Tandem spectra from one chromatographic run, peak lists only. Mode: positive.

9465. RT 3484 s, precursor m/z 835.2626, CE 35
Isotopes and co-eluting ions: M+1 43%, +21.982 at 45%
mass | Relative
--- | ---
271.0744 | 90
272.0991 | 3
313.1551 | 2
349.2658 | 1
433.0854 | 11
475.1086 | 4
501.1214 | 2
519.1092 | 100
520.1170 | 7
521.1473 | 3
569.3243 | 2
586.5253 | 3
587.3724 | 5
749.1409 | 2
817.1279 | 3

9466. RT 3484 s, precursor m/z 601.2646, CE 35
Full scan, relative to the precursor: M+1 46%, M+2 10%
mass | Relative
--- | ---
227.2145 | 2
327.3512 | 2
404.3347 | 3
430.2036 | 1
436.2371 | 2
448.1960 | 15
511.2642 | 4
529.1207 | 1
539.2252 | 27
540.3297 | 10
555.1987 | 7
557.3594 | 5
565.2213 | 22
566.2538 | 15
573.1913 | 3
583.2251 | 100

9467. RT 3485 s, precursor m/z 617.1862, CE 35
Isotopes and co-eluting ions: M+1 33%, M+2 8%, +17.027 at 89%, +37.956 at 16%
mass | Relative
--- | ---
245.9619 | 5
270.9659 | 5
345.1884 | 5
404.7047 | 8
405.3359 | 4
436.1130 | 6
469.3466 | 7
480.4069 | 9
515.0646 | 5
524.1612 | 4
525.8030 | 5
531.5661 | 5
555.1202 | 5
556.3010 | 7
573.2012 | 11
581.0692 | 6
598.0104 | 8
599.3531 | 100

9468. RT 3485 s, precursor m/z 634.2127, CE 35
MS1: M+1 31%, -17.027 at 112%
mass | Relative
--- | ---
249.1338 | 7
270.7701 | 10
291.0546 | 11
295.1243 | 5
396.1288 | 6
453.1035 | 21
475.0895 | 6
502.1013 | 13
561.5432 | 13
567.7416 | 19
572.4471 | 10
574.1883 | 7
590.2640 | 16
593.8182 | 8
598.2352 | 13
602.2503 | 8
615.3294 | 11
616.3370 | 100

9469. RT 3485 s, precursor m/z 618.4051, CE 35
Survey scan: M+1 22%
mass | Relative
--- | ---
191.1761 | 13
205.0598 | 13
261.0436 | 13
289.7622 | 10
309.1749 | 11
310.1716 | 16
322.1857 | 11
487.2103 | 10
536.5878 | 25
541.3736 | 9
546.1452 | 10
552.0212 | 10
553.1011 | 11
559.1631 | 12
570.0194 | 9
583.8467 | 13
600.2022 | 100
601.1205 | 48

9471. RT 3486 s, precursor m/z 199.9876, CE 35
mass | Relative
--- | ---
81.0736 | 1
83.0039 | 2
83.9747 | 3
96.9957 | 2
98.0624 | 2
122.0469 | 3
136.1083 | 4
151.8368 | 4
154.0422 | 2
157.1255 | 2
158.8220 | 100
163.9962 | 3
172.0974 | 3
182.1317 | 21

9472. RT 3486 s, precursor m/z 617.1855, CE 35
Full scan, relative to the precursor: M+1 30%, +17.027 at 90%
mass | Relative
--- | ---
270.9097 | 5
309.2365 | 5
316.9435 | 4
405.1196 | 4
436.3150 | 4
455.2336 | 23
480.2347 | 5
519.4196 | 5
541.3404 | 6
545.4532 | 7
552.0541 | 8
573.4197 | 20
580.9818 | 5
584.2845 | 4
585.3254 | 11
586.6004 | 14
589.1690 | 6
599.3973 | 100

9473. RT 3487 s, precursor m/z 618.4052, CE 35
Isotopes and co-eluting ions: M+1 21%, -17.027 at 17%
mass | Relative
--- | ---
191.0131 | 18
221.1503 | 10
257.2119 | 9
309.0002 | 16
322.9725 | 23
420.3845 | 9
433.1362 | 11
455.2505 | 13
537.5170 | 9
558.5128 | 23
572.1424 | 19
574.2380 | 47
582.4662 | 12
586.3996 | 10
588.6329 | 14
600.1972 | 100
601.1600 | 85
604.2928 | 18

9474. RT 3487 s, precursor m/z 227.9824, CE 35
mass | Relative
--- | ---
151.0385 | 1
169.0031 | 4
170.1041 | 2
175.0657 | 3
182.2197 | 5
183.1206 | 1
186.9463 | 100
191.1544 | 2
191.9551 | 2
193.2202 | 6
195.1046 | 5
196.0130 | 6
198.9820 | 2
200.0479 | 3
208.0747 | 1
209.0978 | 7
210.0799 | 14
211.1161 | 6

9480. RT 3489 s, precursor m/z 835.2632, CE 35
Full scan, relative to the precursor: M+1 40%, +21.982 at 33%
mass | Relative
--- | ---
271.0095 | 64
272.0679 | 52
273.1507 | 31
313.0298 | 3
350.3214 | 3
399.2747 | 4
434.0333 | 10
519.1411 | 26
520.1038 | 49
521.0621 | 100
588.4717 | 9
589.3867 | 4
617.6522 | 3
751.0968 | 3
801.5173 | 5
805.2706 | 13
819.0518 | 14
821.6735 | 4

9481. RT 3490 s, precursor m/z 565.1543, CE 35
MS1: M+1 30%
mass | Relative
--- | ---
271.1154 | 100
317.1530 | 1
403.1462 | 4
433.1016 | 44
482.8523 | 2
520.7345 | 1
528.4473 | 1
529.0851 | 2
547.3486 | 7

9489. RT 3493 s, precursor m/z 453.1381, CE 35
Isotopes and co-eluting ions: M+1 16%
mass | Relative
--- | ---
145.1247 | 5
147.0400 | 100
165.0019 | 6
186.9074 | 9
213.0607 | 5
273.2827 | 12
291.0723 | 34
309.1368 | 8
321.3093 | 9
344.2166 | 5
350.2646 | 7
351.1787 | 10
407.0999 | 7
409.2016 | 7
417.0228 | 9
434.7912 | 33
435.4037 | 48
438.2403 | 4

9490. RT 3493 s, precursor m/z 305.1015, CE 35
mass | Relative
--- | ---
202.9790 | 100

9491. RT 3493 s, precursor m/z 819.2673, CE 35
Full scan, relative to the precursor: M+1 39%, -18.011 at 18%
mass | Relative
--- | ---
271.1061 | 26
519.0412 | 35
530.9976 | 2
547.8293 | 2
553.1257 | 6
643.3101 | 4
656.2660 | 2
662.6790 | 3
687.1983 | 4
729.2027 | 3
738.4108 | 3
745.4128 | 2
765.1569 | 4
775.1475 | 2
782.5072 | 3
783.4235 | 6
801.0362 | 100
805.8439 | 3

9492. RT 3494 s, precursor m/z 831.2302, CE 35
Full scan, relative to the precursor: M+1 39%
mass | Relative
--- | ---
257.1727 | 3
268.1966 | 3
271.0812 | 34
286.0242 | 6
301.2141 | 100
313.0326 | 6
367.1852 | 2
433.0759 | 4
507.1688 | 3
512.3096 | 2
519.1497 | 51
543.2614 | 3
583.1952 | 23
640.8378 | 3
745.2426 | 3
787.2027 | 2
804.4072 | 2
813.0222 | 6

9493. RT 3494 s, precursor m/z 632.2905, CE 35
mass | Relative
--- | ---
189.1095 | 16
213.2297 | 19
230.9732 | 11
249.0972 | 100
267.0006 | 47
442.6769 | 10
461.4055 | 10
469.0759 | 16
478.3362 | 28
479.0486 | 30
496.8827 | 67
498.2213 | 12
514.9205 | 37
532.1336 | 11
570.3992 | 24
588.3178 | 15
596.8588 | 39
614.1957 | 57

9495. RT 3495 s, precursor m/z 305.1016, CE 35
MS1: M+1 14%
mass | Relative
--- | ---
202.9505 | 100

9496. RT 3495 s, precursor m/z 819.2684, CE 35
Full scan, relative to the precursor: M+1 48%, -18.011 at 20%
mass | Relative
--- | ---
271.0068 | 23
283.0728 | 3
432.9930 | 2
445.6630 | 2
473.3970 | 4
519.0656 | 26
535.4125 | 3
553.2472 | 5
607.3401 | 1
698.0838 | 2
732.8276 | 2
757.2392 | 5
783.2300 | 6
786.1555 | 5
787.2462 | 5
788.4082 | 2
800.6732 | 15
801.2791 | 100

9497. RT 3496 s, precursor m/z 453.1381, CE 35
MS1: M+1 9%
mass | Relative
--- | ---
146.9153 | 100
187.0369 | 4
231.0865 | 5
254.9550 | 8
266.0670 | 4
282.2217 | 4
291.1309 | 40
309.1032 | 8
325.2520 | 4
332.9600 | 6
340.7535 | 6
393.2087 | 13
394.7914 | 7
407.2525 | 7
417.3900 | 4
422.1942 | 15
428.0459 | 12
435.1425 | 75

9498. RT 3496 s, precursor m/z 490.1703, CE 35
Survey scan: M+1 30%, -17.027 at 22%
mass | Relative
--- | ---
163.1029 | 15
195.1602 | 12
229.1465 | 13
241.1779 | 15
271.8392 | 24
281.1032 | 11
309.1492 | 14
382.0266 | 21
386.1829 | 15
398.2991 | 12
409.2145 | 29
417.1281 | 30
432.5060 | 13
448.4646 | 15
462.4604 | 17
466.5605 | 12
472.2216 | 36
473.2589 | 100

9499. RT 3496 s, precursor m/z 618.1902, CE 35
mass | Relative
--- | ---
217.1490 | 9
223.1729 | 13
235.1911 | 10
265.2146 | 13
291.1882 | 15
322.8492 | 12
456.1479 | 9
461.3068 | 14
485.3559 | 33
536.7843 | 13
543.1465 | 11
551.7914 | 12
556.5148 | 9
574.4279 | 12
585.5689 | 16
586.2203 | 15
600.1705 | 100
601.2744 | 41

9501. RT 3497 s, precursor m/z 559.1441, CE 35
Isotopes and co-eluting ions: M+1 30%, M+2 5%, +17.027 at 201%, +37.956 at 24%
mass | Relative
--- | ---
181.1986 | 20
200.9611 | 16
244.2291 | 17
308.2732 | 26
311.1256 | 21
358.8865 | 20
394.9247 | 26
396.0106 | 37
429.3077 | 27
477.4163 | 27
478.1564 | 38
512.9061 | 40
515.5957 | 26
523.2613 | 20
540.3184 | 66
541.1915 | 100
542.1275 | 15
549.8137 | 26

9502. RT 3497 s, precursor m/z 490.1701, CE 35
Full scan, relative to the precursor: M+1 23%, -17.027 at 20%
mass | Relative
--- | ---
158.8914 | 8
325.0992 | 8
341.3846 | 9
392.3848 | 15
409.2879 | 43
416.1473 | 8
419.0260 | 10
429.2018 | 12
431.2489 | 9
441.2708 | 10
448.3857 | 24
459.9317 | 21
463.0436 | 12
468.5149 | 21
471.5717 | 41
472.4189 | 60
473.2339 | 100
482.0624 | 17

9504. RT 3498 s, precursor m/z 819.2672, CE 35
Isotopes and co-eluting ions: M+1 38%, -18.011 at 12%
mass | Relative
--- | ---
271.1606 | 12
272.0590 | 3
298.0697 | 2
519.1191 | 11
520.1933 | 5
536.3559 | 4
540.8005 | 4
554.3521 | 3
572.0859 | 4
626.3069 | 2
688.5769 | 2
711.8086 | 2
770.5185 | 4
784.1545 | 4
787.5662 | 2
788.2365 | 4
801.6470 | 5
802.2809 | 100

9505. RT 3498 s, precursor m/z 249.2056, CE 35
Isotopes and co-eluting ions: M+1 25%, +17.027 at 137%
mass | Relative
--- | ---
100.9346 | 8
114.0251 | 2
114.8936 | 29
116.8757 | 16
133.0016 | 2
149.0935 | 2
172.9916 | 100
175.0894 | 12
177.0354 | 2
189.0790 | 2
191.0833 | 4
193.0452 | 4
203.0813 | 4
205.0961 | 2
207.0798 | 4
220.0918 | 2
221.1641 | 3
231.1928 | 22

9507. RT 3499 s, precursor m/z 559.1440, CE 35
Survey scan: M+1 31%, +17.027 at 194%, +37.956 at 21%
mass | Relative
--- | ---
280.2335 | 12
377.0023 | 24
381.2859 | 18
389.2422 | 12
395.0607 | 30
396.9375 | 18
398.2313 | 19
424.3735 | 12
427.3085 | 20
429.1141 | 12
470.6679 | 20
485.1153 | 18
491.2168 | 18
495.4772 | 22
523.0591 | 25
541.3399 | 100
542.8621 | 15
544.1083 | 14

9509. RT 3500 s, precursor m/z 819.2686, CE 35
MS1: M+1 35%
mass | Relative
--- | ---
271.1432 | 6
272.0892 | 5
367.0730 | 2
387.3548 | 5
512.9305 | 2
519.0134 | 10
553.9444 | 2
611.0471 | 2
611.7001 | 4
644.2705 | 3
658.4199 | 4
688.2318 | 2
722.3220 | 2
740.0416 | 4
748.2087 | 2
788.1509 | 9
791.7342 | 2
802.2018 | 100

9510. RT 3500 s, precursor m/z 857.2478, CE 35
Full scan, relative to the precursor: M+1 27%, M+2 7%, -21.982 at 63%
mass | Relative
--- | ---
271.1793 | 68
313.2941 | 4
367.1635 | 3
433.1610 | 9
475.3572 | 3
495.2032 | 2
519.1656 | 100
561.1557 | 2
573.1168 | 2
591.2352 | 4
608.4980 | 2
609.2773 | 5
771.3273 | 2
812.9350 | 5
813.6192 | 4
820.7573 | 2
838.5353 | 4
839.2308 | 28

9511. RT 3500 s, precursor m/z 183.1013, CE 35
mass | Relative
--- | ---
68.9899 | 1
94.9480 | 1
98.9591 | 7
111.0149 | 1
113.0723 | 3
123.0954 | 3
125.0843 | 2
129.1024 | 4
137.0340 | 1
139.0292 | 4
140.9991 | 2
141.9685 | 4
146.9686 | 25
164.9949 | 100

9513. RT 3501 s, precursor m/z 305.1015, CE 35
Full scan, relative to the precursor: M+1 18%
mass | Relative
--- | ---
203.0710 | 100
204.0100 | 100

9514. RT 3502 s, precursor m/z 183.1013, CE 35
mass | Relative
--- | ---
94.9340 | 2
98.9207 | 7
111.0857 | 2
112.9923 | 3
123.0352 | 2
125.0279 | 3
128.9487 | 4
137.0878 | 2
138.9868 | 4
141.0445 | 2
141.8796 | 4
146.9740 | 24
164.9753 | 100

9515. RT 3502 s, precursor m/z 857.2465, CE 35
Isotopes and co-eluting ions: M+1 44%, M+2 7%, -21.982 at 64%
mass | Relative
--- | ---
271.0002 | 57
283.0134 | 1
313.1162 | 2
433.1318 | 8
475.0533 | 3
501.1463 | 1
519.1025 | 100
547.0859 | 2
551.2192 | 2
555.3018 | 2
573.2951 | 2
591.1797 | 5
609.2020 | 5
771.2434 | 3
803.1804 | 2
813.1721 | 4
821.0323 | 2
839.0908 | 26

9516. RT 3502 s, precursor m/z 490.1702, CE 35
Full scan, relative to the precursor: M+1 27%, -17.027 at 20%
mass | Relative
--- | ---
195.0106 | 15
196.8259 | 14
215.0894 | 13
287.1158 | 25
298.9832 | 12
341.2186 | 12
377.3919 | 12
379.1210 | 14
406.9459 | 17
409.9422 | 77
432.4633 | 14
449.4180 | 26
455.1205 | 22
461.2583 | 12
473.0998 | 100
473.8738 | 18
474.4837 | 13
482.5024 | 11

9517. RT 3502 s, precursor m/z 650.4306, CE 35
mass | Relative
--- | ---
235.1089 | 13
271.1705 | 100
272.0430 | 20
293.2138 | 14
310.2959 | 15
322.9387 | 36
337.0281 | 42
354.2648 | 16
366.8636 | 18
380.4663 | 14
381.1271 | 68
398.2313 | 15
424.3761 | 21
425.0960 | 53
519.1508 | 56
614.2006 | 14
618.3660 | 15
632.2695 | 81

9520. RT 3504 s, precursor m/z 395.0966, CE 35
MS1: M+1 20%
mass | Relative
--- | ---
119.0240 | 5
127.0596 | 3
146.9445 | 100
165.0991 | 4
212.9358 | 2
231.0237 | 7
273.0699 | 2
291.0499 | 12
377.0966 | 17

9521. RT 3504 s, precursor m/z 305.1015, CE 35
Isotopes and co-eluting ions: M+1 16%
mass | Relative
--- | ---
203.0269 | 60
204.0076 | 100

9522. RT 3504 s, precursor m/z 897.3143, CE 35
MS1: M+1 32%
mass | Relative
--- | ---
270.9609 | 73
309.0452 | 12
367.0393 | 11
403.2487 | 6
433.0199 | 69
446.9873 | 5
519.2952 | 7
531.4072 | 6
571.4685 | 11
717.3677 | 6
733.1410 | 10
735.1248 | 100
762.4213 | 15
763.3036 | 9
806.7435 | 8
822.6589 | 6
843.0302 | 10
879.2366 | 44

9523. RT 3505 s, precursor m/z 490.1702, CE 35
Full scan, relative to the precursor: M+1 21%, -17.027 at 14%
mass | Relative
--- | ---
256.8023 | 46
269.2089 | 17
287.1800 | 27
294.8832 | 27
364.2252 | 48
369.8347 | 30
385.1881 | 24
400.9011 | 16
403.3182 | 34
413.1654 | 30
425.0010 | 21
445.2949 | 30
455.3152 | 29
459.1200 | 23
472.5318 | 36
473.3250 | 100
474.0054 | 19
482.3104 | 28

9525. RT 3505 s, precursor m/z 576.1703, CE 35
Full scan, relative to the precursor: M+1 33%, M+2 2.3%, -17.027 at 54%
mass | Relative
--- | ---
255.0678 | 2
355.2935 | 1
359.0869 | 5
367.3209 | 2
387.3120 | 1
394.3872 | 21
395.1423 | 100
412.0573 | 1
452.3514 | 1
469.0121 | 2
485.0236 | 1
501.9698 | 1
513.3757 | 2
527.0912 | 1
540.8669 | 2
544.1032 | 1
557.3218 | 6
558.3449 | 12

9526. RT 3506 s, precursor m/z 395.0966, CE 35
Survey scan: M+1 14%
mass | Relative
--- | ---
118.9915 | 5
126.9469 | 3
147.0283 | 100
165.0473 | 4
212.8849 | 1
231.0653 | 9
273.0872 | 2
291.1969 | 12
376.3873 | 1
377.1554 | 14

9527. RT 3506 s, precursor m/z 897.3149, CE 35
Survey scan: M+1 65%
mass | Relative
--- | ---
271.0991 | 100
283.1962 | 6
312.9434 | 7
345.2928 | 4
385.0383 | 6
433.0441 | 70
447.2083 | 7
460.0807 | 6
519.2166 | 19
571.3109 | 3
717.2437 | 13
735.3061 | 45
762.2886 | 12
763.4269 | 4
781.3104 | 4
843.1933 | 4
868.4600 | 4
879.2183 | 18

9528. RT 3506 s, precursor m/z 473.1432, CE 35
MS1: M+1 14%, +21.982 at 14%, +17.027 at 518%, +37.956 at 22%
mass | Relative
--- | ---
181.9958 | 21
251.3112 | 8
270.9896 | 13
311.2318 | 15
339.2967 | 8
381.3415 | 15
385.0909 | 10
389.0888 | 15
393.8314 | 14
414.8910 | 14
426.2877 | 11
429.0398 | 9
437.3440 | 11
445.3041 | 13
455.2014 | 100
455.9746 | 32
463.6507 | 38
466.9794 | 21

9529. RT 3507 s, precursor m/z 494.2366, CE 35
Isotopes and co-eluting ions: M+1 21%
mass | Relative
--- | ---
149.0461 | 14
204.1109 | 5
223.0414 | 15
255.1860 | 9
259.9939 | 4
271.2713 | 5
272.1231 | 29
312.1270 | 17
331.2260 | 5
353.2442 | 10
369.1427 | 4
378.2603 | 7
387.2873 | 19
389.1203 | 6
405.2343 | 8
420.2048 | 4
458.2898 | 6
476.2813 | 100

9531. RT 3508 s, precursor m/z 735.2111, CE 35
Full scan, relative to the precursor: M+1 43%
mass | Relative
--- | ---
271.0352 | 100
313.2117 | 1
432.9720 | 6
469.1527 | 1
475.2058 | 3
487.1208 | 4
501.0591 | 1
519.0545 | 54
649.0755 | 9
716.6709 | 2
717.4537 | 1

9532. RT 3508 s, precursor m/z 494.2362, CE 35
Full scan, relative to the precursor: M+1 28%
mass | Relative
--- | ---
149.1151 | 13
170.1240 | 4
204.1723 | 7
217.2259 | 7
223.0573 | 14
255.1618 | 8
259.8690 | 5
272.1352 | 24
312.1263 | 18
331.0469 | 5
353.2000 | 12
371.2134 | 4
378.2636 | 6
387.2679 | 19
389.1500 | 8
405.2796 | 6
458.2751 | 6
476.1968 | 100

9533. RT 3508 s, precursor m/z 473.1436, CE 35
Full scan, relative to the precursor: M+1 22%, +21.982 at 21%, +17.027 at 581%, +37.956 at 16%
mass | Relative
--- | ---
241.1620 | 31
243.1989 | 31
249.0471 | 33
273.2282 | 47
327.1442 | 40
385.4203 | 33
396.3792 | 44
401.6753 | 33
410.0752 | 44
427.7080 | 37
440.2996 | 42
443.0710 | 29
443.8380 | 44
450.8947 | 60
454.5518 | 74
455.2160 | 100
456.2085 | 53
464.4543 | 47

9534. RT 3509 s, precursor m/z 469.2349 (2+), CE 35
mass | Relative
--- | ---
233.2406 | 5
262.4708 | 10
302.1628 | 6
314.1285 | 5
343.0752 | 6
381.4185 | 4
387.7478 | 100
389.0500 | 6
408.4733 | 5
409.7372 | 7
423.2435 | 5
450.7651 | 11
451.3911 | 15
459.7546 | 24
460.3990 | 7
773.6551 | 10
774.4347 | 33
816.2366 | 4

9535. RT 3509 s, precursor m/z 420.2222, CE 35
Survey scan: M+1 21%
mass | Relative
--- | ---
137.1709 | 45
230.9510 | 23
249.1935 | 36
267.0511 | 11
271.0368 | 7
283.9918 | 100
290.9579 | 18
299.2130 | 8
306.2504 | 10
319.0385 | 94
357.3825 | 12
374.3138 | 9
375.1947 | 30
377.0360 | 18
379.1988 | 9
388.2623 | 10
402.2952 | 43
403.1407 | 10

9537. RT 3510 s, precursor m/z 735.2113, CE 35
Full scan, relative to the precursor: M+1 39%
mass | Relative
--- | ---
271.0573 | 100
313.0752 | 1
433.1430 | 5
475.1209 | 3
487.1260 | 4
501.2164 | 2
519.1254 | 54
649.0367 | 8
691.0695 | 1
717.0272 | 2

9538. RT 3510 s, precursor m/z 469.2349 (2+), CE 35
mass | Relative
--- | ---
178.9960 | 4
239.0775 | 4
262.1295 | 9
262.9709 | 12
267.1696 | 5
315.9803 | 5
368.8144 | 4
381.3366 | 5
387.8348 | 100
396.5082 | 5
406.9174 | 6
426.7188 | 5
441.6803 | 6
451.2238 | 28
459.8388 | 13
460.6686 | 4
543.2854 | 8
774.5502 | 24

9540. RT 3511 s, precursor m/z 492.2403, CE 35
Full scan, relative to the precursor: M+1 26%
mass | Relative
--- | ---
149.0752 | 13
169.9002 | 4
202.0549 | 8
217.2078 | 5
221.0007 | 14
255.0557 | 4
258.0756 | 5
270.0780 | 24
310.0457 | 18
353.2457 | 14
374.2301 | 4
376.2847 | 5
385.1271 | 15
387.2752 | 7
403.2054 | 7
418.2048 | 5
456.2384 | 10
474.1471 | 100

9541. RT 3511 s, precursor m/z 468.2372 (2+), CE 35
mass | Relative
--- | ---
201.1737 | 26
294.2068 | 21
328.0648 | 18
329.4997 | 17
332.9249 | 29
334.4662 | 19
345.2227 | 20
351.1543 | 25
353.3082 | 23
406.1534 | 43
407.0646 | 23
424.0581 | 27
432.4889 | 25
449.7047 | 100
450.3331 | 94
451.2039 | 32
458.5948 | 22
663.4404 | 23

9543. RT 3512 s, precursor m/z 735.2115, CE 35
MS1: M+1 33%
mass | Relative
--- | ---
271.0978 | 100
272.0918 | 18
313.2071 | 2
433.1030 | 5
434.2840 | 1
475.1725 | 3
487.1697 | 5
488.2405 | 2
501.0720 | 1
519.1234 | 50
520.1224 | 18
649.1191 | 7
650.1129 | 3
717.1252 | 2

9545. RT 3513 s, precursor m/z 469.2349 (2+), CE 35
mass | Relative
--- | ---
215.1408 | 2
233.1776 | 5
263.1652 | 16
379.3713 | 2
388.1944 | 100
388.8705 | 5
389.9501 | 2
409.1088 | 3
411.2685 | 2
423.2599 | 2
433.1332 | 2
436.4221 | 2
442.2292 | 3
451.1585 | 7
452.2808 | 4
460.3370 | 12
543.2684 | 25
775.4133 | 32

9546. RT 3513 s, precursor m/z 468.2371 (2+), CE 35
mass | Relative
--- | ---
240.1286 | 5
274.2054 | 9
296.4724 | 6
324.4394 | 6
334.2660 | 11
346.3884 | 5
353.2489 | 10
373.7417 | 6
377.0513 | 12
380.4848 | 17
414.3562 | 13
420.3469 | 18
423.1173 | 6
438.1213 | 12
441.0222 | 14
450.2018 | 100
451.1521 | 10
661.0845 | 8

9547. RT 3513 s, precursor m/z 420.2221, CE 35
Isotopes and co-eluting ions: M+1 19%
mass | Relative
--- | ---
127.0091 | 5
137.1431 | 28
154.0964 | 5
231.0153 | 16
248.9616 | 33
263.1517 | 4
284.0109 | 100
301.0186 | 3
319.0205 | 36
343.9379 | 4
357.0240 | 18
363.0576 | 5
367.2692 | 6
374.9592 | 5
376.2547 | 12
384.9187 | 3
402.2987 | 13
403.1311 | 3

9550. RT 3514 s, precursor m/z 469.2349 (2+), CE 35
mass | Relative
--- | ---
233.1450 | 2
239.0958 | 3
263.1795 | 24
343.8522 | 2
353.3297 | 2
362.9817 | 4
377.2494 | 3
379.2836 | 5
388.2494 | 100
409.4613 | 2
428.0667 | 2
437.2191 | 2
442.3503 | 2
451.2826 | 13
452.2700 | 4
460.4513 | 11
543.2316 | 12
775.3543 | 39

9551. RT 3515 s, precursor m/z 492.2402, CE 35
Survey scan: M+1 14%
mass | Relative
--- | ---
149.0790 | 16
169.9477 | 4
202.0905 | 5
217.1089 | 6
221.0446 | 14
255.1161 | 6
270.0625 | 24
271.1170 | 5
310.0569 | 23
353.2687 | 11
376.1689 | 6
385.2102 | 17
387.2684 | 8
392.2631 | 4
403.0694 | 7
410.2166 | 4
456.2675 | 9
474.1801 | 100

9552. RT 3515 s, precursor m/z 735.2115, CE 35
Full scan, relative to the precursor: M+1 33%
mass | Relative
--- | ---
271.0719 | 100
272.0733 | 76
273.0339 | 32
313.1267 | 1
433.1682 | 2
434.1254 | 4
435.1662 | 3
476.1215 | 2
477.0239 | 2
488.1641 | 4
489.2919 | 2
502.1830 | 2
519.0692 | 25
520.1263 | 45
521.1745 | 48
650.0672 | 5
651.0843 | 8
719.1202 | 2

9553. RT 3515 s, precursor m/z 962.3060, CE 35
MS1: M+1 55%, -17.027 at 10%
mass | Relative
--- | ---
351.2277 | 91
506.3240 | 53
562.3255 | 53
648.2809 | 34
737.8863 | 100
799.0871 | 45
897.5236 | 58
943.8393 | 58
950.1453 | 91

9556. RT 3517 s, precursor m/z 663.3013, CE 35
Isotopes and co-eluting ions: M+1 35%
mass | Relative
--- | ---
271.0695 | 3
299.1870 | 2
401.2573 | 3
433.2386 | 1
448.2772 | 11
474.2621 | 9
491.5967 | 2
492.2037 | 9
506.1730 | 19
526.2969 | 1
571.2233 | 2
587.2614 | 4
595.1716 | 6
603.1843 | 3
613.1379 | 13
627.1217 | 7
631.2215 | 100
645.1939 | 5

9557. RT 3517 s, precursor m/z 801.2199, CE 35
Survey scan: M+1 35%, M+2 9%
mass | Relative
--- | ---
258.0435 | 1
268.0343 | 1
271.0910 | 12
286.1766 | 7
301.0692 | 100

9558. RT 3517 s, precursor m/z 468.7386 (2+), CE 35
mass | Relative
--- | ---
168.0435 | 10
262.1090 | 11
359.3821 | 11
375.2058 | 9
387.2820 | 100
392.6140 | 13
408.4144 | 13
424.1091 | 18
425.3581 | 32
426.2813 | 10
428.1694 | 9
432.4632 | 14
438.2282 | 10
440.1920 | 11
441.2740 | 10
450.3644 | 36
451.2587 | 11
459.1737 | 17

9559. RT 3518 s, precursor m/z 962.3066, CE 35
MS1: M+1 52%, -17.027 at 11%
mass | Relative
--- | ---
271.1716 | 20
488.3302 | 53
554.6068 | 25
681.3399 | 19
688.4469 | 31
690.5287 | 64
791.2286 | 29
800.7731 | 100
825.2711 | 36
832.3211 | 64
858.3391 | 11
881.0464 | 19
918.1400 | 32
944.1922 | 33

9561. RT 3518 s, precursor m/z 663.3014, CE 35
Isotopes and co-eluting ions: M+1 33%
mass | Relative
--- | ---
271.0862 | 3
371.2336 | 1
401.1360 | 4
432.9575 | 3
448.2068 | 11
474.1750 | 7
491.4364 | 1
492.1786 | 8
506.1165 | 19
514.1937 | 1
571.2139 | 2
587.1874 | 5
595.2889 | 4
603.1877 | 2
613.1456 | 12
627.1277 | 8
631.1747 | 100
645.1572 | 5

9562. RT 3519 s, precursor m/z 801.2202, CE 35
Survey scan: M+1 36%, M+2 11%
mass | Relative
--- | ---
258.1214 | 2
271.0212 | 12
286.0544 | 8
301.0966 | 100

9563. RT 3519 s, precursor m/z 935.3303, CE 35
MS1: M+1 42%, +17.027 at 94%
mass | Relative
--- | ---
578.7743 | 2
597.1561 | 4
618.3950 | 4
652.3787 | 5
654.3619 | 4
666.3917 | 3
684.3289 | 4
687.4677 | 2
692.7077 | 2
729.3334 | 11
744.3745 | 2
773.3985 | 100
780.5084 | 2
797.2818 | 2
814.5098 | 7
881.3083 | 2
891.5535 | 7
917.1688 | 3

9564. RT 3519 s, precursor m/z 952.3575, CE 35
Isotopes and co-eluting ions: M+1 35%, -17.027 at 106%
mass | Relative
--- | ---
622.2978 | 24
626.5515 | 73
628.6518 | 30
677.8899 | 81
684.2031 | 40
755.9406 | 44
760.4514 | 30
788.9747 | 100
790.1432 | 94
801.3554 | 89
818.3187 | 61
855.0480 | 30
876.6324 | 71
892.1601 | 86
908.1667 | 47
908.9006 | 36
916.4787 | 26
934.1069 | 82

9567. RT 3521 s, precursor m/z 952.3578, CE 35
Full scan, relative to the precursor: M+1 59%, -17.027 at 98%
mass | Relative
--- | ---
270.8807 | 32
317.3336 | 20
330.7523 | 22
399.1409 | 32
415.3500 | 51
487.0976 | 18
520.8461 | 89
550.2371 | 18
596.9219 | 32
787.4536 | 19
815.2019 | 18
823.2304 | 27
847.8774 | 24
866.2677 | 78
917.4340 | 27
920.2972 | 34
931.8137 | 18
933.7977 | 100

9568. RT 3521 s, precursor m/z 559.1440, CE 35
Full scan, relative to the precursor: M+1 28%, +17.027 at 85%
mass | Relative
--- | ---
251.0943 | 26
294.1440 | 14
395.0175 | 21
396.1246 | 23
408.0700 | 24
425.3314 | 23
430.9780 | 17
436.3582 | 24
451.0289 | 18
461.3866 | 16
469.5139 | 16
478.5231 | 50
481.5299 | 23
485.4368 | 17
487.3892 | 26
523.4777 | 26
541.5092 | 93
542.3671 | 100

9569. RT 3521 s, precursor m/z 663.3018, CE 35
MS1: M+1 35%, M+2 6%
mass | Relative
--- | ---
401.3575 | 2
402.1866 | 3
448.3508 | 5
449.3303 | 12
475.1860 | 7
492.0862 | 3
493.0530 | 8
506.2631 | 6
507.2058 | 17
588.2547 | 4
596.2540 | 5
604.1561 | 3
613.4437 | 3
614.2610 | 15
628.2313 | 12
631.4080 | 20
632.2979 | 100
646.1663 | 8

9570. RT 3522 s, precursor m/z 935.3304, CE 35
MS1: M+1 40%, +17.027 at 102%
mass | Relative
--- | ---
376.3272 | 3
555.1993 | 3
597.1982 | 16
600.3892 | 5
618.3221 | 6
640.2882 | 3
652.4566 | 4
654.3578 | 7
708.0739 | 2
712.7159 | 2
729.5036 | 8
755.5053 | 11
772.3389 | 3
773.4267 | 100
793.5543 | 3
815.5115 | 5
891.3036 | 8
899.3128 | 6

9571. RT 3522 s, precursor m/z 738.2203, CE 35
mass | Relative
--- | ---
271.0323 | 97
272.0236 | 100
273.0876 | 65
274.1307 | 32
381.1044 | 5
398.0563 | 5
433.2094 | 5
434.0901 | 5
435.1865 | 5
436.2081 | 6
487.4194 | 4
490.0662 | 8
519.2410 | 17
520.2567 | 44
521.1315 | 57
522.1014 | 72
650.9282 | 8
651.9160 | 11

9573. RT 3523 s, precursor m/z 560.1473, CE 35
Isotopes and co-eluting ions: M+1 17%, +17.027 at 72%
mass | Relative
--- | ---
344.2444 | 14
353.2688 | 10
359.3145 | 14
394.9724 | 36
396.0007 | 45
397.1025 | 16
412.3926 | 9
413.1754 | 13
466.4841 | 11
469.2465 | 15
479.3300 | 10
497.8038 | 12
502.2569 | 10
516.5140 | 16
531.1854 | 18
541.6961 | 100
542.6545 | 50
551.2016 | 28

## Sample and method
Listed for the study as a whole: Petroselinum crispum, blank sample
Mass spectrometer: LTQ-FT (Thermo Fisher Scientific)
This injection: organism: Petroselinum crispum; tissue: shoot; treatment: greenhouse grown, 34S labeled; cultivar: Paramount
Project: LC-MS analysis of parsley
Accession: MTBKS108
